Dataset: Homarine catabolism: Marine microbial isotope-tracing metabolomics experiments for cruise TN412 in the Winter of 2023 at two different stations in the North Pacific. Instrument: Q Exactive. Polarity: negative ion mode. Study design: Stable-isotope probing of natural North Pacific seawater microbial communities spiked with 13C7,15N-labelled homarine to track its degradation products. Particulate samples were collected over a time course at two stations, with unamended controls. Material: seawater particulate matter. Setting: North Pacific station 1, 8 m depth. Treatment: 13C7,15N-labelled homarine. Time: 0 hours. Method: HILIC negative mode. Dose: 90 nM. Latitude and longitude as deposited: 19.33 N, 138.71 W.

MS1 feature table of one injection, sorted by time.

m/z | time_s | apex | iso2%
98.955 | 1106 | 2.5e4 | -
110.939 | 1107 | 4.6e4 | -
186.078 | 1107 | 2.5e4 | -
61.017 | 1108 | 1.0e5 | -
224.906 | 1108 | 2.9e4 | -
232.950 | 1109 | 3.5e4 | -
119.024 | 1109 | 2.2e4 | -
61.027 | 1109 | 7.6e4 | -
176.941 | 1109 | 6.7e4 | -
175.062 | 1109 | 3.4e4 | -
80.011 | 1110 | 5.8e4 | -
136.948 | 1112 | 3.4e4 | -
115.003 | 1112 | 2.4e4 | -
170.027 | 1112 | 2.3e4 | -
120.971 | 1113 | 2.2e5 | -
212.132 | 1113 | 4.1e4 | -
93.000 | 1113 | 2.1e4 | -
144.975 | 1114 | 3.8e4 | -
111.019 | 1115 | 3.8e4 | -
112.998 | 1115 | 3.6e4 | -
122.035 | 1116 | 6.8e4 | -
111.055 | 1116 | 5.1e4 | -
72.008 | 1116 | 3.4e4 | -
212.876 | 1116 | 2.6e4 | -
123.901 | 1116 | 1.8e4 | -
314.886 | 1118 | 5.6e4 | -
284.268 | 1118 | 4.2e4 | -
256.891 | 1118 | 3.6e4 | -
337.907 | 1118 | 3.4e4 | -
256.236 | 1119 | 4.0e4 | -
354.879 | 1119 | 3.1e4 | -
114.935 | 1119 | 3.0e4 | -
123.055 | 1121 | 6.9e4 | -
232.950 | 1121 | 4.5e4 | -
147.067 | 1121 | 4.4e4 | -
124.051 | 1121 | 3.8e4 | -
137.035 | 1121 | 3.6e4 | -
131.035 | 1122 | 6.7e4 | -
108.019 | 1122 | 5.2e4 | -
138.066 | 1122 | 4.0e4 | -
